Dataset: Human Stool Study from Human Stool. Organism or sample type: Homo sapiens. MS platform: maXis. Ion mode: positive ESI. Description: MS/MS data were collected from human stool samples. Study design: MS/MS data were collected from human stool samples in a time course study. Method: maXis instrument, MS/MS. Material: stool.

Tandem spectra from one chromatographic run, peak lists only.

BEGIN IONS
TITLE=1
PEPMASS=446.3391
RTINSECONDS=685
329.228 11
201.131 11
183.087 14
182.086 48
179.115 12
166.056 15
165.096 64
165.059 100
137.079 11
136.079 85
123.049 30
119.054 24
111.086 11
107.086 12
END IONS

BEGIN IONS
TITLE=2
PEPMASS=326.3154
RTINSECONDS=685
308.304 70
292.268 100
291.203 62
266.724 61
215.938 64
215.104 75
202.100 65
165.132 70
163.108 61
130.996 56
128.974 57
115.020 60
107.088 97
95.093 63
END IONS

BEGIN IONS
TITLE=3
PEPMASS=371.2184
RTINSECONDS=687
371.216 14
369.309 100
369.217 96
352.802 12
328.241 15
260.088 9
245.137 9
238.129 9
233.186 10
232.970 11
152.954 9
122.980 10
110.074 10
93.073 10
END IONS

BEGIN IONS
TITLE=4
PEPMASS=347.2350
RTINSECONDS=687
287.251 8
216.986 9
211.106 6
175.000 6
161.032 20
145.015 9
144.021 10
143.021 100
134.038 14
133.035 56
119.019 13
115.025 40
105.004 91
89.008 16
END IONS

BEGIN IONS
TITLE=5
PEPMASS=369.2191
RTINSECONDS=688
369.218 100
364.369 7
326.155 6
235.002 6
227.058 6
184.987 6
180.945 6
177.012 8
176.993 11
175.147 6
166.056 6
155.051 7
152.996 7
144.966 8
END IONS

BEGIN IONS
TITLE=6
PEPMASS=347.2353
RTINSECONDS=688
285.200 11
248.152 9
161.031 24
145.019 19
144.024 22
143.020 99
135.036 12
133.104 14
133.035 50
119.019 13
115.026 15
105.003 100
89.007 12
78.079 10
END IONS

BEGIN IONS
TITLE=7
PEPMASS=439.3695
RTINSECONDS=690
205.199 18
204.188 14
203.185 100
201.168 18
191.184 42
189.168 40
177.169 12
161.136 13
149.137 22
147.121 22
135.121 21
121.105 12
119.090 12
109.105 12
END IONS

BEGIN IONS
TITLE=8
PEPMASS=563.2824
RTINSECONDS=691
563.283 100
561.425 2
546.265 1
545.278 1
507.278 1
506.283 2
505.326 1
505.271 4
504.267 8
491.253 1
490.248 3
445.250 1
431.235 1
308.160 1
END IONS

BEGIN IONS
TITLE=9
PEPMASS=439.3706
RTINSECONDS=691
205.200 26
203.185 100
201.169 21
191.185 61
189.169 63
175.153 15
163.153 15
161.136 15
149.136 20
147.121 23
135.122 17
121.105 19
119.090 22
109.105 31
END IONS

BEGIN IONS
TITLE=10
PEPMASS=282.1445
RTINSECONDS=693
252.133 77
243.127 12
231.126 27
229.129 26
223.125 25
222.121 100
221.115 16
215.112 40
214.105 29
209.112 12
208.105 21
207.097 38
201.100 10
200.089 14
END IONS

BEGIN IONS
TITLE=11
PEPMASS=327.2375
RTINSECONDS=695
327.239 100
295.107 10
290.224 9
233.899 11
222.881 11
182.137 11
181.173 9
173.102 10
167.103 11
136.146 14
123.123 14
120.982 9
111.089 14
109.103 10
END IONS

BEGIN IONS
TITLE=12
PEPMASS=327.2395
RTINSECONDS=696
327.238 100
325.223 27
311.238 15
287.218 16
247.166 17
202.091 19
171.121 30
161.135 18
145.106 23
135.122 30
133.105 15
121.107 21
117.073 21
92.061 18
END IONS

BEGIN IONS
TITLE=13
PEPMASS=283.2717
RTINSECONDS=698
252.133 68
231.125 63
229.129 51
223.128 49
222.121 100
221.113 24
215.113 62
214.106 49
209.108 28
208.104 40
207.097 41
202.104 22
135.123 24
107.090 22
END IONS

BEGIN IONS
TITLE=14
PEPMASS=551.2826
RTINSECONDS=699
551.281 100
549.388 11
549.260 16
524.299 23
523.285 38
522.275 11
521.286 8
495.292 12
464.231 7
450.256 7
435.233 7
308.157 7
270.287 7
180.104 11
END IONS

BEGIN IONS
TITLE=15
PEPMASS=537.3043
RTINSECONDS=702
537.303 100
522.278 9
521.276 4
511.316 4
510.314 20
509.309 53
508.260 5
463.264 5
449.245 4
438.290 4
437.285 16
436.277 7
422.259 5
187.065 4
END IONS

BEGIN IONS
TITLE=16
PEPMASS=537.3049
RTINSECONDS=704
537.302 100
522.273 13
521.275 6
511.319 6
510.308 18
509.308 41
508.266 4
463.265 4
449.249 6
437.285 10
436.265 6
435.259 5
239.158 4
187.067 5
END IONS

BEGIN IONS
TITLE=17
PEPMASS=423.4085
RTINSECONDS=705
368.382 12
367.380 31
350.356 15
174.995 11
160.158 29
159.153 100
157.993 11
157.017 11
143.134 14
142.127 67
141.962 10
137.099 10
123.121 14
98.984 11
END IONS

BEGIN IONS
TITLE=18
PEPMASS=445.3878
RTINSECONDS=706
445.387 77
365.357 10
207.118 10
187.153 13
170.155 10
165.096 100
165.064 12
157.110 9
153.021 9
149.138 10
149.102 10
121.108 10
109.106 11
107.089 11
END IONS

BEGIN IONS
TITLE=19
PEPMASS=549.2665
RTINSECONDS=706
549.267 100
547.307 6
523.276 4
522.262 4
490.243 6
443.186 4
433.218 6
389.352 5
168.105 5
136.128 4
134.159 4
131.072 13
120.082 7
107.091 6
END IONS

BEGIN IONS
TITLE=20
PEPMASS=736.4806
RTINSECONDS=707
310.097 7
309.103 11
308.100 100
245.062 5
233.066 20
215.055 4
180.053 6
179.053 64
166.101 9
165.096 49
164.027 4
162.026 17
130.052 4
116.022 3
END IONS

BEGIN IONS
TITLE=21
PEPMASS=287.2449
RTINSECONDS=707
287.244 100
285.220 21
269.236 26
185.136 24
161.100 31
149.138 26
147.120 27
145.104 22
135.116 25
135.082 21
133.106 28
119.093 23
109.101 22
105.073 30
END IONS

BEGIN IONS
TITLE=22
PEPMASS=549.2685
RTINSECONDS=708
549.265 100
546.510 8
533.414 8
521.275 9
491.255 11
475.989 9
424.342 8
404.735 8
378.423 8
284.303 8
239.130 8
210.145 8
131.075 19
98.988 13
END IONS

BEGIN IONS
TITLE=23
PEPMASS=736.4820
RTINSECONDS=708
310.098 5
309.104 14
308.102 100
291.074 5
290.081 5
245.066 5
233.067 33
215.055 4
181.049 4
180.056 9
179.055 67
166.099 7
165.095 57
162.026 28
END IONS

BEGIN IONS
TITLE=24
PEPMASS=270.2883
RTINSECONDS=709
270.287 100
230.115 7
215.145 6
201.169 14
178.096 7
177.169 10
169.104 6
157.104 9
135.121 9
133.105 9
129.072 8
123.089 6
116.112 8
102.097 16
END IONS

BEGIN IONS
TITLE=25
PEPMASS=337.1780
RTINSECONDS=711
239.067 45
199.030 49
199.007 67
189.011 88
187.009 40
185.014 82
182.997 40
174.996 72
171.000 94
167.006 57
155.006 61
153.024 47
143.004 52
140.989 100
END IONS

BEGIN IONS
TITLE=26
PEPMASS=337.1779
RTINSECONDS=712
203.027 44
199.005 52
189.010 100
185.016 65
174.994 75
170.998 96
169.019 69
165.025 57
157.020 43
155.003 57
153.002 48
143.004 54
140.990 57
131.005 45
END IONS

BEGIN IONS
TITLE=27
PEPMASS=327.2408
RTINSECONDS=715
327.238 100
325.211 14
289.751 10
277.754 11
248.955 11
239.180 18
220.083 12
207.136 11
189.092 11
178.173 12
175.156 16
139.049 13
121.105 10
117.085 10
END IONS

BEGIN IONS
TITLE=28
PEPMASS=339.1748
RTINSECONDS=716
337.284 54
199.010 47
191.006 43
189.013 100
185.015 95
184.996 49
176.990 46
172.999 51
170.997 95
163.012 54
153.027 54
143.003 46
140.991 46
131.004 48
END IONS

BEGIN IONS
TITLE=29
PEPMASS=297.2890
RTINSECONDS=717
265.262 18
247.249 44
191.184 25
177.170 24
163.153 41
149.137 86
135.122 100
121.106 69
111.085 19
109.103 42
107.089 53
97.068 24
95.090 17
93.074 25
END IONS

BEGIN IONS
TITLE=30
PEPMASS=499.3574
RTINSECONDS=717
499.360 100
497.361 9
376.197 9
337.289 8
265.256 12
248.244 8
211.152 9
203.131 8
149.107 9
144.085 9
134.109 8
107.094 12
98.068 11
70.970 8
END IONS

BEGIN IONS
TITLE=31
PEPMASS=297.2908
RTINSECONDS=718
265.261 24
247.250 37
163.153 36
149.137 68
139.117 24
135.121 100
121.106 69
111.085 24
109.106 32
107.089 65
97.105 22
97.069 32
95.089 31
93.074 24
END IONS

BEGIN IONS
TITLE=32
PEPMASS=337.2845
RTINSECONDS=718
337.282 100
201.008 33
199.013 30
185.018 43
174.996 46
172.996 35
171.000 62
155.004 33
154.970 31
153.020 33
151.010 31
143.003 34
140.989 77
116.988 33
END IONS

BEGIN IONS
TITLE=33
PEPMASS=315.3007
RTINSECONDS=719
265.261 48
247.250 75
177.171 27
163.154 51
153.131 28
149.137 100
139.117 28
135.122 92
121.105 71
111.084 31
109.105 31
107.089 55
95.089 26
93.073 35
END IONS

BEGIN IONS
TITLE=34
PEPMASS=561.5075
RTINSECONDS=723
561.505 100
559.413 54
543.492 42
525.490 29
279.242 24
263.240 27
193.165 22
189.167 23
180.158 25
161.135 38
147.118 23
123.123 29
109.104 42
95.093 26
END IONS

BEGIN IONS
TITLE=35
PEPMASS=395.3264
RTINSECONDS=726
395.327 100
393.223 13
379.204 13
349.245 17
257.043 13
196.074 12
189.012 15
185.027 11
184.076 17
181.035 13
173.015 16
170.998 19
160.127 20
156.981 10
END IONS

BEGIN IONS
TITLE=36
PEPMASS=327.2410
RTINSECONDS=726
327.241 100
295.727 10
266.254 22
261.908 11
249.201 12
239.260 10
212.889 12
208.952 9
167.068 11
149.141 15
149.068 10
145.024 9
143.089 10
126.971 10
END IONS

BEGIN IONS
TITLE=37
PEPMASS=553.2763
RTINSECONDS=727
553.279 100
551.379 14
540.180 10
508.383 11
432.958 10
336.210 10
298.325 18
226.102 9
213.145 10
191.085 9
187.063 9
141.078 9
131.074 18
113.030 9
END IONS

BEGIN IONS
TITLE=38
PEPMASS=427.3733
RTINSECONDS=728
205.129 28
203.115 25
191.146 12
191.111 33
189.136 12
189.095 13
177.095 16
175.112 18
166.097 23
165.098 100
163.116 27
161.138 13
151.079 19
120.085 18
END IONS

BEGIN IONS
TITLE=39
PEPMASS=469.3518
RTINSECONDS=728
469.350 23
214.097 11
213.095 21
205.103 23
198.800 7
189.080 15
188.078 100
185.017 7
175.088 7
159.098 29
146.064 12
144.084 14
143.076 11
132.086 13
END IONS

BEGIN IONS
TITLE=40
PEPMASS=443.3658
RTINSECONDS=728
427.380 13
219.146 11
205.130 36
203.116 13
191.109 17
188.077 19
187.115 13
177.101 19
166.098 12
165.097 100
159.096 14
150.106 11
149.140 16
149.101 74
END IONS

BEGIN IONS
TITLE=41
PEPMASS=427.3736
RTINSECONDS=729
219.149 8
205.129 25
203.115 14
201.130 6
191.112 14
189.098 7
177.097 15
175.115 9
173.100 8
166.098 14
165.097 100
163.116 12
149.102 19
137.099 12
END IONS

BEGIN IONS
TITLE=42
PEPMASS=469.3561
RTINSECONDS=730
423.352 9
213.092 11
205.105 29
189.081 25
188.077 100
187.095 6
170.070 16
160.101 19
159.098 50
146.066 31
144.085 9
132.084 7
130.071 13
65.940 6
END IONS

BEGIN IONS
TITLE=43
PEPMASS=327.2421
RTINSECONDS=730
327.241 100
269.241 13
261.904 17
243.894 14
215.902 14
194.879 13
193.196 13
193.163 13
177.000 13
167.142 13
163.157 13
149.103 17
105.076 14
95.092 13
END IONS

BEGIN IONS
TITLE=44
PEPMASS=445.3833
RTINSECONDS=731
427.359 12
205.126 18
203.114 17
191.108 10
188.088 14
179.109 11
177.099 12
165.096 100
163.116 15
157.018 10
151.089 15
149.102 22
121.070 12
109.105 14
END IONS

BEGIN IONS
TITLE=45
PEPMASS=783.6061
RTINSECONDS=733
730.561 6
729.565 7
524.523 8
373.318 6
358.293 10
357.290 25
356.282 35
355.276 100
339.284 6
337.262 7
261.197 6
247.174 6
245.162 6
135.122 6
END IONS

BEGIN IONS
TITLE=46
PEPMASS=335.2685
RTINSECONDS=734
335.267 100
319.287 4
266.268 4
199.030 7
199.009 8
185.015 6
184.989 7
175.047 5
174.992 4
170.999 8
169.109 4
152.997 5
143.005 6
131.004 5
END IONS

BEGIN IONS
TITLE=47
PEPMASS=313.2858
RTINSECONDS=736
253.261 39
245.236 35
235.252 19
169.164 21
165.133 15
161.138 23
147.122 23
141.132 100
133.105 34
123.121 52
119.089 17
109.104 42
107.090 38
95.091 29
END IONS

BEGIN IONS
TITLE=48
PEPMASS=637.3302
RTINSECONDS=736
637.330 29
583.271 8
582.267 37
581.265 100
526.201 19
525.199 43
469.134 12
394.102 10
393.101 44
337.035 43
335.267 9
327.238 10
239.054 8
147.121 12
END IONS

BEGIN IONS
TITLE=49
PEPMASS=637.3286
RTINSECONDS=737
637.327 32
583.265 12
582.267 36
581.262 100
526.204 14
525.198 52
469.133 14
394.105 9
393.101 40
337.037 34
335.267 19
327.240 23
239.053 14
147.121 10
END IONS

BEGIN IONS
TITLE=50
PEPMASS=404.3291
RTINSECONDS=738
255.004 3
184.083 3
177.132 3
167.097 9
166.091 54
149.064 4
137.137 3
131.056 4
121.087 13
120.085 100
112.113 3
107.053 5
103.055 13
97.104 2
END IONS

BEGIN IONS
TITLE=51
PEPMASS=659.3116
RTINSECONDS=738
659.312 100
657.540 13
640.554 15
639.332 16
355.266 15
349.252 15
347.303 23
343.242 27
337.263 18
336.264 22
335.267 49
177.122 13
149.134 19
135.124 13
END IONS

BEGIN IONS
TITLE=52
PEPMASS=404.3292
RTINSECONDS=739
335.267 5
191.107 5
166.092 42
155.014 4
149.104 3
149.063 11
138.068 5
137.065 10
131.052 6
121.089 8
120.085 100
109.106 3
107.055 4
103.059 4
END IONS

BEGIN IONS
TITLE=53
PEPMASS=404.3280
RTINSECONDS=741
192.115 10
178.100 24
177.097 21
167.094 10
166.092 61
163.080 20
149.097 12
149.067 13
138.070 26
137.089 14
137.064 75
121.088 18
120.085 100
103.058 11
END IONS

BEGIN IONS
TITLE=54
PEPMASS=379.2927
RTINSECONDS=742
379.292 100
377.259 14
305.263 13
235.175 17
195.053 20
193.007 13
179.049 14
167.013 15
166.992 14
155.021 17
147.007 14
135.116 18
121.104 20
111.098 13
END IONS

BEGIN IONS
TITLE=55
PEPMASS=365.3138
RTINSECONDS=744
365.315 100
327.243 19
317.274 11
260.999 10
249.045 12
237.157 10
229.081 12
185.089 13
156.985 20
152.056 13
147.119 15
133.104 11
120.046 11
107.097 11
END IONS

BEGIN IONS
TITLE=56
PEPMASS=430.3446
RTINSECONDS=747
430.340 3
428.343 5
175.153 4
167.094 7
166.090 59
150.074 4
149.062 10
133.936 5
131.054 7
121.088 8
120.085 100
107.093 3
103.057 8
95.091 3
END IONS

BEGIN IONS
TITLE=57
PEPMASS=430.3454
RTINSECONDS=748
384.341 2
265.259 3
247.247 2
167.094 7
166.091 46
151.084 2
151.067 2
149.064 4
135.120 3
121.088 14
120.084 100
109.103 2
107.087 2
103.058 6
END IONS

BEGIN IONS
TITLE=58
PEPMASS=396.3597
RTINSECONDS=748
189.011 37
185.018 15
184.990 38
177.011 15
176.988 17
174.996 34
173.016 36
172.991 16
171.001 21
159.037 17
159.002 30
155.022 15
132.105 100
116.978 16
END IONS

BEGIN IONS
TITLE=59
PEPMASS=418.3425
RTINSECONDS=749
418.344 100
401.331 17
321.142 14
255.224 19
232.964 14
227.060 13
209.169 13
191.110 13
188.073 14
182.135 13
177.097 26
169.092 13
165.013 16
98.074 15
END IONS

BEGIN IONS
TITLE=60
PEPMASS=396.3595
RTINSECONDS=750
349.205 18
247.247 17
213.046 16
189.012 21
185.016 19
174.997 40
173.013 41
170.999 48
159.000 21
156.984 22
143.001 18
140.998 18
132.105 100
116.976 16
END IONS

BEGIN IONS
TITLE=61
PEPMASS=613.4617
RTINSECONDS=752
613.464 100
611.450 40
598.467 8
597.469 18
571.421 5
537.335 5
357.249 5
337.245 10
336.243 7
335.230 14
334.224 6
328.245 5
277.222 6
247.140 5
END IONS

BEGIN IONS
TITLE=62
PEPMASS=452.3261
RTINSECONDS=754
452.325 100
430.019 11
368.321 11
367.372 16
350.355 21
247.138 12
195.069 10
191.152 11
188.179 11
188.075 58
187.185 13
165.025 14
107.089 16
95.089 13
END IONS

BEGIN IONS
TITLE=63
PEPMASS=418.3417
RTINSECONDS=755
418.342 100
191.110 20
178.103 6
177.092 10
173.101 8
166.091 6
161.100 7
154.090 9
151.080 57
149.103 9
137.062 13
120.085 14
105.073 6
103.929 6
END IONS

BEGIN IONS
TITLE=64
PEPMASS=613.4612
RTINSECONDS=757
613.460 100
611.443 26
597.463 12
595.463 6
427.408 7
337.244 10
336.239 7
335.228 25
317.221 14
313.145 6
305.267 7
264.255 7
180.107 6
111.123 7
END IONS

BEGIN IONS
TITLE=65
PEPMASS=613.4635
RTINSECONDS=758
613.461 100
611.454 15
597.472 6
425.414 5
336.236 10
335.227 15
333.207 8
327.233 5
321.250 4
317.223 5
299.150 8
279.237 5
260.133 4
109.105 4
END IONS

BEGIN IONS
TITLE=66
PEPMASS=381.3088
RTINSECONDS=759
201.029 27
199.031 65
199.008 41
191.007 39
189.012 64
185.017 100
181.057 31
174.996 58
171.035 26
170.999 58
167.041 29
165.024 31
157.021 27
131.004 30
END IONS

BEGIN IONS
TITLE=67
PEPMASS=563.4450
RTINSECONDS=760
563.450 59
561.422 36
500.156 14
339.259 100
337.243 13
311.228 20
281.175 12
265.261 52
247.249 24
247.175 16
231.177 12
191.181 14
153.129 14
135.121 29
END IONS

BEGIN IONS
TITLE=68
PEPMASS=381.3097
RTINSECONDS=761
203.026 37
199.032 78
195.076 39
191.004 37
189.011 80
185.015 94
184.992 54
181.057 54
174.994 78
172.997 37
171.000 100
167.041 48
153.025 50
131.003 58
END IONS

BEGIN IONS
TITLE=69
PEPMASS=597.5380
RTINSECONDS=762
597.533 68
470.282 62
369.323 43
352.306 37
352.244 44
340.250 67
299.204 47
221.160 80
203.145 55
180.105 48
165.100 39
133.104 37
116.073 57
115.091 100
END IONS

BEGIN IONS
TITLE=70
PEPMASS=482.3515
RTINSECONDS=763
482.350 100
480.370 10
479.351 9
356.035 8
320.271 9
319.268 47
317.030 9
280.976 9
266.959 8
265.913 8
227.110 11
187.076 10
186.072 21
111.988 7
END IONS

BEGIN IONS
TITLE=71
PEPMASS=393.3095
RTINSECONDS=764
347.223 95
346.187 80
331.185 64
311.162 85
301.227 60
199.027 80
189.012 93
185.017 96
174.997 93
173.018 63
159.124 64
158.999 100
156.985 85
149.030 99
END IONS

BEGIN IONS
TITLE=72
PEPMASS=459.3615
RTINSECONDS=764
413.352 7
245.159 4
219.143 4
205.128 12
203.111 6
191.113 7
189.098 4
177.095 5
175.118 6
166.099 11
165.096 100
163.115 7
149.100 7
137.101 8
END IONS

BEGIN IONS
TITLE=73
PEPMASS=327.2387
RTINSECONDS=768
327.241 100
262.906 15
246.917 11
233.912 16
222.870 11
219.900 11
215.899 31
202.148 13
199.099 12
185.019 13
176.057 11
165.125 14
154.984 11
103.057 11
END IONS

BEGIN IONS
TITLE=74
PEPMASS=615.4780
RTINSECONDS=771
615.479 100
613.561 9
613.463 36
599.485 10
577.514 9
337.246 21
335.229 18
321.250 9
299.141 11
281.255 7
235.117 8
191.021 8
145.102 8
138.055 8
END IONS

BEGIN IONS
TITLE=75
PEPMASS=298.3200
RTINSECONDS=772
298.321 100
280.344 8
257.151 6
201.062 6
191.150 6
159.034 6
158.164 9
149.140 6
129.069 6
117.128 6
116.112 6
115.965 8
109.102 7
102.096 12
END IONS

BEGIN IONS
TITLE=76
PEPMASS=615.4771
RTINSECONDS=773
615.479 100
613.561 6
613.458 30
612.586 8
599.487 6
367.342 7
351.307 8
337.248 21
318.185 7
317.221 8
300.136 7
299.151 8
245.233 7
121.100 6
END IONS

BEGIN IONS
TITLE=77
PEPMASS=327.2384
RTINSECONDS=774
327.238 100
293.296 16
261.905 21
256.898 12
238.883 18
233.909 24
221.884 12
215.897 20
212.894 13
192.876 14
149.135 14
135.118 14
122.122 12
121.105 19
END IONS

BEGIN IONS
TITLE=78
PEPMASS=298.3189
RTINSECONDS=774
298.319 100
254.289 9
231.902 9
214.134 10
208.902 9
187.948 9
163.149 13
157.107 15
133.105 15
120.085 9
119.954 10
116.111 13
105.075 9
81.994 10
END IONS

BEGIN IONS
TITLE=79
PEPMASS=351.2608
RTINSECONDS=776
349.200 20
265.277 33
264.275 77
264.013 11
240.289 11
240.135 10
191.083 10
186.083 16
185.083 13
184.078 100
179.150 10
165.135 14
153.106 11
125.004 46
END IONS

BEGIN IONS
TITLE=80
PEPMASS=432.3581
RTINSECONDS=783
297.265 6
293.228 6
259.809 5
171.023 7
166.091 80
165.093 9
149.059 14
121.107 5
121.088 6
120.084 100
110.111 6
109.067 5
105.044 6
103.057 12
END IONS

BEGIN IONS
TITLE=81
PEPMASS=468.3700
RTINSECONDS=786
468.370 100
466.366 12
427.257 9
407.133 9
327.236 9
305.298 11
270.287 11
222.096 9
187.041 11
186.070 20
165.096 11
161.136 9
154.052 11
57.960 9
END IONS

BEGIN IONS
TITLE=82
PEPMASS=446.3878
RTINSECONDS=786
429.379 10
428.375 32
427.372 10
205.126 24
203.113 10
191.113 7
177.095 22
166.097 18
165.095 100
164.088 14
163.118 7
149.103 9
137.100 8
136.088 9
END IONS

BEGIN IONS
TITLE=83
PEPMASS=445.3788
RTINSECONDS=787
443.360 10
429.374 15
428.379 17
427.380 12
205.125 23
203.108 14
191.111 17
177.096 16
166.097 28
165.095 100
164.087 15
163.117 15
149.100 18
109.103 9
END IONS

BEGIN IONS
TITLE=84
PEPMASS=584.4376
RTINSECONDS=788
522.541 10
506.376 7
505.370 6
504.367 8
412.298 11
301.162 16
300.148 16
299.146 100
286.136 12
221.158 14
203.144 7
171.119 9
157.104 11
119.084 8
END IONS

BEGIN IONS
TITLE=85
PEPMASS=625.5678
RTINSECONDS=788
625.569 33
623.393 26
623.045 31
622.034 45
401.344 32
383.336 62
366.314 49
365.326 70
357.320 31
347.315 24
251.244 21
133.101 24
116.076 38
115.090 100
END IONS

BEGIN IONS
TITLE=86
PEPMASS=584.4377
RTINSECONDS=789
301.162 12
300.150 20
299.201 3
299.147 100
288.152 2
287.145 6
286.192 2
286.138 16
271.152 4
269.112 3
227.120 5
225.108 2
183.120 3
157.101 2
END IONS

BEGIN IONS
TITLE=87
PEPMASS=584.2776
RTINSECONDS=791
584.277 4
301.155 3
300.150 20
299.147 100
298.136 2
297.129 4
287.141 5
286.137 22
271.149 2
271.114 3
269.111 2
227.123 4
213.107 1
211.093 2
END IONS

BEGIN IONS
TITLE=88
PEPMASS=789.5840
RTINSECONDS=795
789.583 100
787.547 1
751.591 1
433.292 1
416.297 2
415.293 10
413.828 1
399.292 1
398.279 2
397.278 6
359.302 1
358.290 5
357.285 3
235.067 1
END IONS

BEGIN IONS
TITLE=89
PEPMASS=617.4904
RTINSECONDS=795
617.488 100
615.470 40
614.495 5
339.256 13
338.248 8
337.245 28
336.232 3
336.192 3
335.226 21
335.188 22
333.248 4
322.245 3
301.224 3
195.106 3
END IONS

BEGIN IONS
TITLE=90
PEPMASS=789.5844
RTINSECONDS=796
789.583 100
787.570 3
621.816 2
595.357 2
542.103 2
416.292 3
415.293 2
398.298 2
397.276 5
359.286 2
358.292 4
357.772 2
357.288 7
351.070 2
END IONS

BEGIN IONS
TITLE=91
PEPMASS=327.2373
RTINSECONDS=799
327.239 100
325.290 13
325.223 23
285.286 31
257.267 17
256.266 33
241.165 16
240.927 16
228.897 15
217.893 14
215.886 14
116.110 12
115.080 12
101.013 13
END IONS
